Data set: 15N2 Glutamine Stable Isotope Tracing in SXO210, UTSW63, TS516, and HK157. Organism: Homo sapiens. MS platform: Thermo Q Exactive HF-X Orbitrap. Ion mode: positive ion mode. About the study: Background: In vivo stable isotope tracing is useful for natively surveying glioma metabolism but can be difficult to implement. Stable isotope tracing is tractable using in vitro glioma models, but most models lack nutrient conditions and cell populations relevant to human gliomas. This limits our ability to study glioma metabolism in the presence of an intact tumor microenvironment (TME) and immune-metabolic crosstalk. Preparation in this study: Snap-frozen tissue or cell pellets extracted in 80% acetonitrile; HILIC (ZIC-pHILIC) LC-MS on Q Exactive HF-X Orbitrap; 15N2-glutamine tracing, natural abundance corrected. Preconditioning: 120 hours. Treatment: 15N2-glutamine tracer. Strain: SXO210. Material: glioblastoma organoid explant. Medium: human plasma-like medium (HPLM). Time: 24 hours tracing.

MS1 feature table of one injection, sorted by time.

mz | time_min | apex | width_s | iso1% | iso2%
220.925 | 9.59 | 6.9e4 | 29 | - | -
146.980 | 9.61 | 6.9e5 | 115 | 4 | -
156.114 | 9.61 | 7.7e4 | 44 | - | -
118.083 | 9.61 | 5.7e4 | 5 | - | -
117.066 | 9.61 | 5.1e4 | 82 | - | -
189.016 | 9.61 | 4.8e4 | 21 | - | -
142.086 | 9.61 | 4.7e4 | 23 | - | -
427.094 | 9.63 | 1.0e5 | 12 | - | -
391.283 | 9.63 | 5.1e4 | 33 | - | -
335.010 | 9.63 | 4.5e4 | 6 | - | -
122.074 | 9.63 | 4.5e4 | 13 | - | -
122.079 | 9.65 | 1.5e5 | 17 | - | -
85.041 | 9.65 | 7.5e4 | 10 | - | -
452.320 | 9.67 | 4.9e4 | 44 | - | -
304.899 | 9.69 | 5.2e4 | 26 | - | -
101.060 | 9.69 | 5.1e4 | 10 | - | -
190.107 | 9.71 | 4.4e4 | 13 | - | -
74.061 | 9.73 | 8.8e4 | 32 | - | -
178.992 | 9.73 | 8.6e4 | 9 | - | -
194.966 | 9.73 | 7.0e4 | 7 | - | -
199.039 | 9.73 | 6.0e4 | 58 | - | -
131.118 | 9.75 | 3.0e5 | 22 | - | -
127.050 | 9.75 | 7.2e4 | 33 | - | -
112.076 | 9.75 | 5.8e4 | 24 | - | -
344.227 | 9.75 | 5.5e4 | 32 | - | -
369.000 | 9.75 | 5.2e4 | 23 | - | -
230.174 | 9.75 | 4.9e4 | 20 | - | -
400.243 | 9.75 | 4.7e4 | 30 | - | -
157.133 | 9.75 | 4.7e4 | 14 | - | -
233.914 | 9.75 | 4.3e4 | 13 | - | -
171.149 | 9.77 | 1.4e6 | 8 | - | -
114.091 | 9.77 | 7.5e5 | 209 | - | -
204.123 | 9.77 | 1.2e5 | 25 | - | -
122.057 | 9.77 | 1.1e5 | 13 | - | -
228.232 | 9.77 | 5.9e4 | 47 | - | -
249.123 | 9.77 | 5.5e4 | 60 | - | -
160.097 | 9.77 | 5.2e4 | 32 | - | -
389.229 | 9.77 | 4.5e4 | 33 | - | -
124.087 | 9.78 | 5.7e5 | 14 | - | -
303.046 | 9.78 | 9.9e4 | 17 | - | -
266.172 | 9.78 | 7.1e4 | 21 | - | -
126.055 | 9.78 | 5.2e4 | 20 | - | -
96.922 | 9.78 | 4.5e4 | 18 | - | -
118.063 | 9.80 | 6.9e4 | 73 | - | -
189.073 | 9.80 | 6.6e4 | 8 | - | -
212.086 | 9.80 | 6.0e4 | 8 | - | -
236.073 | 9.80 | 4.7e4 | 17 | - | -
74.096 | 9.82 | 1.0e6 | 43 | - | -
260.196 | 9.82 | 1.4e5 | 13 | - | -
584.087 | 9.82 | 6.8e4 | 8 | - | -
365.061 | 9.82 | 5.7e4 | 13 | - | -
261.036 | 9.84 | 4.4e5 | 12 | - | -
293.097 | 9.84 | 3.5e5 | 9 | 15 | -
298.992 | 9.84 | 2.6e5 | 10 | - | -
405.008 | 9.84 | 1.9e5 | 12 | - | -
140.010 | 9.84 | 1.8e5 | 9 | - | -
364.064 | 9.84 | 1.1e5 | 7 | - | -
213.159 | 9.84 | 9.2e4 | 14 | - | -
172.116 | 9.84 | 9.1e4 | 20 | - | -
85.028 | 9.84 | 8.7e4 | 9 | - | -
297.159 | 9.84 | 7.7e4 | 21 | - | -
336.948 | 9.84 | 7.3e4 | 10 | - | -
222.054 | 9.84 | 6.7e4 | 15 | - | -
85.041 | 9.84 | 6.2e4 | 10 | - | -
246.997 | 9.84 | 6.0e4 | 21 | - | -
165.113 | 9.84 | 5.9e4 | 62 | - | -
88.087 | 9.84 | 5.6e4 | 31 | - | -
225.016 | 9.86 | 1.5e6 | 8 | 4 | -
283.018 | 9.86 | 1.4e6 | 10 | - | -
207.005 | 9.86 | 5.6e5 | 9 | - | -
125.071 | 9.86 | 5.1e5 | 89 | - | -
243.026 | 9.86 | 3.9e5 | 10 | - | -
320.974 | 9.86 | 3.3e5 | 9 | - | -
156.073 | 9.86 | 8.2e4 | 7 | - | -
521.065 | 9.86 | 6.9e4 | 8 | - | -
382.977 | 9.86 | 6.6e4 | 10 | - | -
565.029 | 9.86 | 6.3e4 | 6 | - | -
122.092 | 9.86 | 5.6e4 | 20 | - | -
398.951 | 9.86 | 5.2e4 | 14 | - | -
252.048 | 9.86 | 4.9e4 | 17 | - | -
543.047 | 9.86 | 4.3e4 | 7 | - | -
98.984 | 9.88 | 1.2e6 | 9 | - | -
278.063 | 9.88 | 7.2e5 | 8 | - | -
360.995 | 9.88 | 1.2e5 | 12 | - | -
376.970 | 9.88 | 5.8e4 | 9 | - | -
305.000 | 9.90 | 3.2e5 | 12 | - | -
122.074 | 9.90 | 6.8e4 | 52 | - | -
85.041 | 9.94 | 6.6e4 | 8 | - | -
205.154 | 9.94 | 6.2e4 | 27 | - | -
297.099 | 9.94 | 5.3e4 | 9 | - | -
157.097 | 9.94 | 4.9e4 | 66 | - | -
167.081 | 9.94 | 4.9e4 | 25 | - | -
143.081 | 9.98 | 5.6e4 | 28 | - | -
80.948 | 9.98 | 4.6e4 | 40 | - | -
209.013 | 9.98 | 4.6e4 | 40 | - | -
124.087 | 10.00 | 5.1e5 | 7 | - | -
277.102 | 10.00 | 2.6e5 | 9 | 12 | -
156.073 | 10.00 | 8.1e4 | 12 | - | -
189.016 | 10.00 | 6.5e4 | 16 | - | -
278.099 | 10.00 | 5.6e4 | 8 | - | -
122.084 | 10.02 | 2.2e5 | 17 | - | -
156.082 | 10.02 | 1.1e5 | 7 | - | -
75.100 | 10.02 | 5.7e4 | 21 | - | -
244.932 | 10.02 | 4.8e4 | 20 | - | -
213.094 | 10.02 | 4.7e4 | 10 | - | -
212.089 | 10.03 | 1.4e5 | 6 | - | -
353.026 | 10.03 | 1.1e5 | 14 | - | -
85.041 | 10.03 | 6.2e4 | 12 | - | -
122.078 | 10.05 | 1.3e5 | 28 | - | -
72.044 | 10.05 | 9.5e4 | 43 | - | -
213.123 | 10.05 | 7.3e4 | 44 | - | -
239.148 | 10.05 | 6.9e4 | 13 | - | -
122.088 | 10.07 | 6.5e4 | 33 | - | -
156.040 | 10.07 | 5.9e4 | 82 | - | -
374.902 | 10.07 | 4.4e4 | 14 | - | -
116.107 | 10.09 | 6.0e4 | 9 | - | -
233.914 | 10.09 | 5.5e4 | 68 | - | -
239.138 | 10.09 | 5.4e4 | 53 | - | -
200.128 | 10.09 | 4.9e4 | 31 | - | -
236.899 | 10.09 | 4.7e4 | 14 | - | -
226.143 | 10.09 | 4.7e4 | 18 | - | -
468.853 | 10.09 | 4.6e4 | 7 | - | -
223.081 | 10.09 | 4.5e4 | 17 | - | -
74.096 | 10.11 | 1.0e6 | 18 | - | -
164.128 | 10.11 | 9.7e5 | 17 | - | -
123.079 | 10.11 | 6.1e4 | 32 | - | -
115.095 | 10.11 | 5.5e4 | 46 | - | -
171.113 | 10.13 | 1.1e6 | 13 | - | -
124.087 | 10.13 | 6.1e5 | 16 | - | -
76.076 | 10.13 | 2.1e5 | 35 | - | -
113.107 | 10.13 | 5.9e4 | 52 | - | -
252.048 | 10.13 | 5.5e4 | 22 | - | -
175.144 | 10.13 | 5.3e4 | 22 | - | -
248.953 | 10.15 | 9.4e4 | 27 | - | -
340.080 | 10.15 | 5.3e4 | 9 | - | -
382.876 | 10.15 | 5.2e4 | 27 | - | -
529.983 | 10.15 | 5.1e4 | 13 | - | -
347.334 | 10.15 | 5.0e4 | 15 | - | -
242.945 | 10.15 | 4.5e4 | 44 | - | -
188.092 | 10.17 | 4.9e4 | 27 | - | -
207.017 | 10.19 | 9.4e4 | 60 | - | -
194.084 | 10.19 | 6.9e4 | 44 | - | -
195.123 | 10.19 | 6.6e4 | 10 | - | -
229.199 | 10.19 | 5.7e4 | 20 | - | -
94.930 | 10.21 | 1.3e5 | 21 | - | -
165.131 | 10.21 | 6.1e4 | 20 | - | -
252.144 | 10.21 | 6.0e4 | 13 | - | -
529.971 | 10.21 | 5.5e4 | 10 | - | -
388.127 | 10.21 | 5.4e4 | 32 | - | -
112.076 | 10.21 | 5.1e4 | 10 | - | -
155.106 | 10.21 | 4.4e4 | 23 | - | -
171.149 | 10.23 | 1.1e6 | 7 | - | -
181.028 | 10.23 | 6.1e5 | 285 | 8 | -
307.082 | 10.23 | 3.9e5 | 12 | 24 | -
508.001 | 10.23 | 3.4e5 | 16 | 18 | -
448.114 | 10.23 | 8.4e4 | 8 | - | -
322.909 | 10.23 | 8.3e4 | 27 | - | -
673.095 | 10.23 | 5.3e4 | 13 | - | -
679.103 | 10.23 | 5.1e4 | 18 | - | -
635.139 | 10.25 | 2.5e5 | 13 | 29 | -
212.089 | 10.25 | 1.7e5 | 27 | - | -
651.113 | 10.25 | 9.9e4 | 10 | - | -
212.153 | 10.25 | 9.7e4 | 21 | - | -
313.113 | 10.25 | 5.6e4 | 89 | - | -
377.228 | 10.25 | 5.4e4 | 115 | - | -
122.092 | 10.25 | 4.8e4 | 30 | - | -
236.149 | 10.25 | 4.7e4 | 40 | - | -
204.123 | 10.27 | 1.5e5 | 6 | - | -
206.992 | 10.27 | 6.7e4 | 23 | - | -
320.872 | 10.27 | 6.2e4 | 35 | - | -
188.128 | 10.27 | 5.1e4 | 70 | - | -
134.081 | 10.27 | 4.4e4 | 24 | - | -
657.121 | 10.28 | 8.5e4 | 12 | - | -
297.099 | 10.28 | 5.5e4 | 8 | - | -
695.077 | 10.28 | 5.4e4 | 6 | - | -
250.038 | 10.28 | 5.0e4 | 43 | - | -
351.936 | 10.28 | 4.8e4 | 12 | - | -
315.066 | 10.30 | 5.3e4 | 27 | - | -
238.037 | 10.32 | 1.3e5 | 8 | - | -
118.084 | 10.32 | 7.2e4 | 13 | - | -
375.936 | 10.32 | 6.7e4 | 44 | - | -
669.076 | 10.32 | 5.7e4 | 17 | - | -
107.085 | 10.32 | 4.7e4 | 15 | - | -
106.086 | 10.34 | 1.6e6 | 7 | - | -
212.103 | 10.34 | 1.4e5 | 10 | - | -
195.123 | 10.34 | 8.5e4 | 14 | - | -
444.030 | 10.34 | 5.3e4 | 9 | - | -
124.087 | 10.36 | 5.2e5 | 12 | - | -
156.080 | 10.36 | 1.1e5 | 14 | - | -
354.284 | 10.36 | 6.2e4 | 35 | - | -
175.090 | 10.36 | 6.1e4 | 28 | - | -
224.063 | 10.36 | 4.7e4 | 37 | - | -
85.041 | 10.36 | 4.6e4 | 7 | - | -
171.113 | 10.38 | 1.5e6 | 21 | - | -
171.149 | 10.38 | 1.4e6 | 15 | - | -
211.169 | 10.38 | 4.7e4 | 29 | - | -
150.116 | 10.38 | 4.5e4 | 17 | - | -
212.112 | 10.38 | 4.4e4 | 32 | - | -
166.086 | 10.40 | 5.9e4 | 61 | - | -
304.899 | 10.40 | 5.3e4 | 36 | - | -
